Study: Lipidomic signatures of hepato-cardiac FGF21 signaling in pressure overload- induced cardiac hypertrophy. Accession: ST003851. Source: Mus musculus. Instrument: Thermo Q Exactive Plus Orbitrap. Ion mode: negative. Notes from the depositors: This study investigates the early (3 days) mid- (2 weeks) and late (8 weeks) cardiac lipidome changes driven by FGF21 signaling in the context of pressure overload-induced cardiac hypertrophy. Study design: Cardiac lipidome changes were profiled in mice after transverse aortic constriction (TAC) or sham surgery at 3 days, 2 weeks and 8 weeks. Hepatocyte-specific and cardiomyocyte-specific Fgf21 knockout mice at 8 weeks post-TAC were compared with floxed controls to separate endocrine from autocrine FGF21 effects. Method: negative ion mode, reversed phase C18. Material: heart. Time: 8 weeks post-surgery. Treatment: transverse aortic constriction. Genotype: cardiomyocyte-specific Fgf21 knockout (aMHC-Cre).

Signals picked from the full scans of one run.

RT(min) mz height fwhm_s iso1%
6.15 178.857 1.8e5 4 -
6.15 839.620 1.4e5 11 52
6.15 214.993 9.0e4 23 -
6.15 230.988 7.8e4 5 -
6.15 308.998 7.7e4 12 -
6.15 163.888 7.6e4 8 -
6.15 641.045 6.9e4 8 -
6.15 160.973 6.2e4 13 -
6.17 859.588 4.3e5 13 56
6.17 158.081 4.3e5 19 -
6.17 762.601 2.0e5 10 -
6.17 240.825 1.7e5 6 -
6.17 201.858 1.4e5 6 -
6.17 182.855 1.2e5 11 -
6.17 219.113 1.1e5 18 -
6.17 742.632 8.6e4 19 60
6.17 334.856 7.7e4 6 -
6.17 579.028 7.4e4 21 -
6.17 381.020 7.3e4 8 -
6.17 176.857 7.2e4 9 -
6.17 659.514 7.0e4 6 -
6.17 627.029 6.4e4 13 -
6.18 246.824 2.6e5 6 -
6.18 242.906 2.2e5 7 -
6.18 244.823 2.2e5 6 -
6.18 806.536 2.1e5 6 50
6.18 243.824 1.9e5 6 -
6.18 336.856 1.8e5 6 -
6.18 179.859 1.8e5 11 -
6.18 161.912 1.3e5 7 -
6.18 248.826 1.3e5 6 -
6.18 242.823 1.2e5 5 -
6.18 207.878 9.9e4 6 -
6.18 245.824 9.3e4 6 -
6.18 415.022 8.9e4 19 -
6.18 333.856 8.6e4 6 -
6.18 204.878 8.2e4 6 -
6.18 643.041 7.8e4 6 -
6.18 330.857 7.4e4 6 -
6.18 171.019 6.5e4 14 -
6.18 201.879 6.4e4 6 -
6.18 700.493 6.1e4 7 -
6.18 595.023 6.1e4 6 -
6.18 335.856 6.0e4 8 -
6.20 180.858 4.2e5 8 -
6.20 178.858 2.7e5 7 -
6.20 937.454 2.5e5 7 57
6.20 212.849 2.0e5 11 -
6.20 210.848 1.6e5 4 -
6.20 199.850 1.3e5 6 -
6.20 258.901 1.0e5 6 -
6.20 214.851 8.3e4 10 -
6.20 198.863 7.8e4 6 -
6.20 205.877 6.8e4 6 -
6.20 236.995 6.8e4 17 -
6.20 156.065 6.2e4 15 -
6.20 285.000 6.0e4 6 -
6.21 177.859 2.6e5 10 -
6.21 174.860 2.5e5 10 -
6.21 791.543 2.4e5 9 28
6.21 934.455 2.1e5 6 71
6.21 176.858 1.4e5 9 -
6.21 209.849 1.4e5 9 -
6.21 279.171 1.0e5 15 -
6.21 179.856 8.7e4 8 -
6.21 890.465 7.2e4 5 -
6.21 181.856 6.7e4 6 -
6.21 208.848 6.0e4 8 -
6.23 182.860 1.6e5 10 -
6.23 433.012 8.0e4 10 -
6.23 257.005 7.1e4 18 -
6.23 571.041 6.8e4 17 -
6.23 391.003 6.2e4 16 -
6.24 210.848 1.6e5 4 -
6.24 206.850 1.4e5 7 -
6.24 150.888 1.2e5 10 -
6.24 218.988 1.1e5 12 -
6.24 180.855 9.9e4 9 -
6.24 245.004 6.8e4 12 -
6.24 299.016 6.1e4 7 -
6.24 403.021 6.0e4 7 -
6.26 211.849 8.7e4 8 -
6.28 759.519 4.1e5 8 35
6.28 791.707 3.6e5 9 -
6.28 780.518 2.4e5 10 -
6.28 861.443 1.4e5 4 -
6.28 974.491 1.3e5 6 -
6.28 657.056 7.1e4 20 -
6.29 790.701 3.9e5 9 -
6.29 816.533 2.7e5 7 -
6.29 843.551 2.3e5 6 -
6.29 975.490 1.8e5 5 -
6.30 940.537 2.8e5 5 -
6.30 789.695 2.6e5 9 -
6.30 367.004 1.0e5 12 -
6.30 474.286 8.6e4 11 -
6.32 507.028 1.1e5 7 -
6.33 255.233 2.2e5 8 -
6.33 746.615 1.6e5 29 -
6.33 817.537 1.1e5 6 -
6.34 844.553 1.2e5 8 -
6.34 761.818 1.1e5 8 -
6.35 879.432 4.1e5 11 -
6.35 943.394 2.8e5 11 -
6.36 912.439 1.9e5 13 -
6.36 349.013 1.4e5 19 -
6.38 860.439 3.4e5 11 -
6.38 849.548 2.3e5 8 -
6.38 267.010 1.4e5 11 -
6.38 327.233 1.2e5 12 -
6.39 190.887 3.3e5 6 -
6.39 807.538 2.7e5 7 -
6.39 233.004 1.0e5 8 -
6.40 806.535 3.2e5 11 -
6.40 830.496 2.2e5 5 -
6.40 474.286 1.1e5 8 -
6.40 793.542 9.7e4 5 -
6.42 792.555 3.7e5 6 43
6.42 911.437 3.3e5 14 -
6.42 910.439 2.2e5 4 -
6.42 843.551 1.3e5 5 -
6.42 170.990 1.1e5 11 -
6.42 204.988 8.7e4 8 -
6.43 844.596 1.6e5 8 -
6.43 846.439 1.4e5 4 -
6.43 170.986 1.0e5 8 -
6.44 819.538 1.8e5 10 -
6.44 820.423 1.8e5 4 65
6.44 869.567 1.5e5 4 -
6.44 244.823 8.3e4 6 -
6.45 786.566 1.6e5 8 -
6.45 176.858 1.1e5 5 -
6.45 182.855 8.8e4 9 -
6.45 180.855 7.1e4 6 -
6.45 171.006 6.8e4 6 -
6.46 178.857 2.3e5 10 -
6.46 580.495 1.7e5 5 -
6.46 210.848 1.6e5 10 -
6.46 966.553 1.3e5 5 -
6.46 218.877 1.0e5 10 -
6.46 188.997 9.8e4 6 -
6.46 355.021 9.7e4 7 -
6.46 214.846 8.2e4 5 -
6.46 399.010 8.1e4 9 -
6.48 937.454 3.4e5 9 50
6.48 212.848 2.1e5 12 -
6.48 182.860 1.8e5 14 -
6.48 209.849 1.4e5 13 -
6.48 856.511 1.4e5 7 -
6.48 860.590 1.4e5 8 -
6.48 726.646 9.6e4 8 -
6.48 479.033 8.8e4 7 -
6.51 818.535 3.3e5 16 -
6.51 886.455 3.0e5 7 64
6.51 527.035 9.1e4 8 -
6.51 575.015 6.4e4 7 -
6.53 921.399 1.3e5 7 -
6.54 926.402 1.7e5 8 -
6.54 936.455 1.7e5 11 -
6.54 325.180 1.0e5 7 -
6.54 250.995 1.0e5 22 -
6.55 774.545 3.0e5 9 -
6.55 742.524 2.6e5 10 -
6.55 905.447 2.4e5 10 40
6.55 298.156 8.2e4 9 -
6.56 923.399 2.5e5 11 88
6.56 744.564 1.3e5 8 -
6.56 693.037 6.9e4 14 -
6.58 919.400 2.2e5 8 39
6.58 756.519 1.7e5 5 -
6.58 949.546 1.1e5 6 -
6.58 150.888 9.7e4 23 -
6.58 794.529 8.5e4 7 -
6.58 824.537 7.1e4 9 -
6.59 925.400 3.5e5 8 -
6.59 465.018 1.2e5 20 -
6.59 309.174 1.0e5 14 -
6.59 269.002 8.6e4 14 -
6.60 449.007 8.2e4 18 -
6.60 363.029 7.6e4 5 -
6.60 212.997 7.3e4 18 -
6.62 916.538 3.3e5 9 51
6.62 577.032 1.2e5 9 -
6.62 927.402 1.1e5 6 -
6.62 455.014 7.3e4 35 -
6.62 764.545 7.2e4 5 -
6.62 745.503 7.0e4 7 -
6.63 819.552 2.7e5 10 47
6.63 775.549 1.9e5 8 -
6.63 948.543 1.2e5 6 -
6.63 356.999 8.8e4 9 -
6.63 255.233 8.8e4 11 -
6.63 387.027 8.7e4 33 -
6.63 365.025 7.9e4 40 -
6.63 685.051 6.8e4 6 -
6.63 411.009 6.7e4 12 -
6.64 950.491 1.6e5 7 -
6.64 192.988 1.1e5 28 -
6.64 234.929 8.8e4 23 -
6.64 483.046 6.1e4 30 -
6.65 339.009 9.3e4 14 -
6.65 197.002 8.4e4 33 -
6.65 159.978 7.9e4 31 -
6.65 653.045 7.6e4 18 -
6.66 202.939 3.6e5 31 -
6.66 951.491 2.0e5 10 64
6.66 279.233 1.6e5 9 -
6.66 766.540 1.1e5 9 -
6.66 172.889 7.9e4 32 -
6.68 834.531 3.5e5 16 -
6.68 870.548 1.0e5 9 -
6.68 351.009 9.1e4 9 -
6.68 437.024 7.9e4 8 -
6.68 219.004 7.4e4 31 -
6.68 623.054 6.5e4 5 -
6.70 843.593 1.9e5 33 -
6.70 164.888 1.0e5 30 -
6.70 697.502 9.3e4 6 -
6.70 415.022 7.5e4 27 -
6.71 688.493 1.2e5 9 55
6.71 709.647 1.0e5 15 -
6.71 519.027 7.6e4 27 -
6.71 643.041 6.0e4 25 -
6.72 838.552 1.1e5 13 -
6.72 777.549 7.9e4 17 -
6.72 176.887 7.8e4 32 -
6.73 158.892 2.9e5 29 -
6.73 696.498 2.0e5 8 -
6.73 305.023 7.5e4 26 -
6.73 230.931 7.2e4 26 -
6.73 461.044 6.0e4 15 -
6.73 575.053 6.0e4 9 -
6.74 198.941 2.8e5 29 -
6.74 206.942 2.1e5 26 -
6.74 221.129 1.2e5 33 -
6.74 708.498 1.1e5 7 42
6.74 212.997 8.8e4 14 -
6.76 233.930 9.9e4 14 -
6.76 369.000 6.8e4 18 -
6.76 547.021 6.1e4 28 -
6.77 201.940 3.3e5 28 -
6.77 203.940 1.8e5 30 -
6.77 822.567 1.8e5 6 50
6.77 241.010 9.6e4 34 -
6.77 291.007 8.4e4 32 -
6.77 369.036 6.5e4 24 -
6.77 978.553 6.1e4 5 -
6.78 178.858 1.3e5 10 -
6.78 226.994 9.0e4 29 -
6.78 943.557 8.5e4 11 -
6.78 978.507 8.3e4 11 -
6.78 742.522 7.9e4 11 -
6.78 152.996 7.4e4 18 -
6.78 230.988 7.2e4 8 -
6.78 609.038 6.7e4 8 -
6.78 257.005 6.5e4 32 -
6.78 964.466 6.1e4 6 -
6.78 515.015 6.1e4 20 -
6.78 603.048 6.0e4 10 -
6.79 915.391 1.7e5 6 -
6.79 245.004 9.3e4 15 -
6.79 204.989 9.0e4 28 -
6.79 1026.427 8.5e4 11 -
6.79 1024.427 7.0e4 7 -
6.81 768.556 2.8e5 9 53
6.81 854.429 1.1e5 7 63
6.81 976.508 9.4e4 10 -
6.81 886.439 9.0e4 9 -
6.81 214.993 7.7e4 30 -
6.81 896.564 6.6e4 9 -
6.81 818.550 6.4e4 6 -
6.81 507.028 6.3e4 19 -
6.82 948.471 2.5e5 9 62
6.82 916.390 2.1e5 6 46
6.82 176.858 8.2e4 7 -
6.82 159.055 7.4e4 29 -
6.82 497.024 7.1e4 11 -
6.83 887.437 2.2e5 8 -
6.83 913.390 1.6e5 6 88
6.83 942.555 1.6e5 11 -
6.83 839.619 1.2e5 30 -
6.83 910.390 1.1e5 6 -
6.83 373.011 9.7e4 27 -
6.83 188.997 9.3e4 34 -
6.83 545.025 8.0e4 18 -
6.83 469.030 7.7e4 32 -
6.83 483.009 7.6e4 20 -
6.83 262.995 6.8e4 28 -
6.83 479.034 6.7e4 30 -
6.83 419.033 6.6e4 32 -
6.84 845.567 1.4e5 11 54
6.84 977.507 1.3e5 10 -
6.84 874.562 1.3e5 9 -
6.84 734.514 8.7e4 11 -
6.84 567.028 7.5e4 21 -
6.84 543.046 7.3e4 17 -
6.84 597.019 7.2e4 24 -
6.84 806.496 6.4e4 3 -
6.84 637.050 6.0e4 22 -
6.86 200.997 9.5e4 30 -
6.86 176.858 7.7e4 6 -
6.86 403.022 6.1e4 17 -
6.87 890.593 3.1e5 9 49
6.88 159.893 4.3e5 3 -
6.88 159.884 2.5e5 37 -
6.88 904.608 1.1e5 8 55
6.90 818.534 1.9e5 13 48
6.90 186.998 1.0e5 32 -
6.90 247.000 9.3e4 44 -
6.90 210.848 8.9e4 25 -
6.90 333.018 8.2e4 12 -
6.90 273.017 7.8e4 31 -
6.90 447.028 7.6e4 20 -
6.90 218.129 7.0e4 19 -
6.90 601.030 6.4e4 16 -
6.91 839.591 3.9e5 9 -
6.91 186.112 1.4e5 35 -
6.91 323.014 8.3e4 33 -
6.91 298.156 7.7e4 31 -
6.91 389.006 6.4e4 17 -
6.91 823.551 6.1e4 7 -
6.91 371.015 6.0e4 29 -
6.92 164.894 3.1e5 33 -
6.92 175.888 7.8e4 25 -
6.92 222.999 7.1e4 29 -
6.92 353.025 6.4e4 15 -
6.92 451.003 6.1e4 12 -
6.93 216.879 1.6e5 43 -
6.93 161.888 9.1e4 21 -
6.93 176.997 7.2e4 10 -
6.93 315.008 7.1e4 19 -
6.95 792.557 2.6e5 8 62
6.95 762.601 2.1e5 20 -
6.95 186.887 2.1e5 16 -
6.95 218.877 1.1e5 35 -
6.95 985.512 9.6e4 9 74
6.95 950.559 9.2e4 11 72
6.95 405.017 8.0e4 27 -
6.96 178.887 1.1e5 31 -
6.96 776.561 9.7e4 10 75
6.96 193.926 9.3e4 36 -
6.96 433.012 8.5e4 23 -
6.96 225.124 7.0e4 32 -
6.96 832.513 6.0e4 10 -
6.97 939.406 9.5e4 12 -
6.97 279.172 8.7e4 28 -
6.97 445.032 7.3e4 12 -
6.99 178.858 1.6e5 13 -
6.99 912.456 1.2e5 9 -
6.99 243.077 1.1e5 33 -
6.99 202.993 8.0e4 27 -
6.99 341.004 7.4e4 34 -
6.99 154.991 6.7e4 32 -
6.99 401.006 6.5e4 26 -
6.99 267.006 6.2e4 24 -
7.00 698.514 8.7e4 7 -
7.00 229.009 8.4e4 37 -
7.00 743.544 8.3e4 8 -
7.00 579.028 6.7e4 10 -
7.00 880.444 6.4e4 11 -
7.00 235.145 6.1e4 17 -
7.02 913.454 3.6e5 8 54
7.02 942.405 1.3e5 12 54
7.02 940.406 1.1e5 15 77
7.02 219.113 9.5e4 29 -
7.02 742.632 7.3e4 12 -
7.02 437.024 6.9e4 22 -
7.02 319.002 6.8e4 8 -
7.02 199.850 6.7e4 13 -
7.02 551.034 6.2e4 29 -
7.03 840.577 4.0e5 10 46
7.03 176.858 1.2e5 12 -
7.03 221.878 1.1e5 20 -
7.03 763.604 9.9e4 25 -
7.03 383.015 8.4e4 30 -
7.03 487.021 6.3e4 28 -
7.03 169.007 6.0e4 5 -
7.05 242.906 1.5e5 12 -
7.05 356.999 7.2e4 9 -
7.05 413.026 7.0e4 24 -
7.06 337.030 8.3e4 8 -
7.06 317.007 7.7e4 9 -
7.06 242.823 7.6e4 12 -
7.06 936.406 7.1e4 10 -
7.06 212.997 6.7e4 12 -
7.07 787.598 3.1e5 8 49
7.07 210.848 1.3e5 5 -
7.07 218.988 1.2e5 44 -
7.07 782.535 9.4e4 6 53
7.07 166.086 6.8e4 25 -
7.09 736.552 1.8e5 10 -
7.09 911.566 1.1e5 6 -
7.09 180.855 1.0e5 6 -
7.09 207.878 8.9e4 11 -
7.09 214.851 7.9e4 12 -
7.09 307.002 7.2e4 32 -
7.09 367.004 6.8e4 10 -
7.09 156.065 6.7e4 18 -
7.09 559.041 6.4e4 14 -
7.11 174.860 2.4e5 12 -
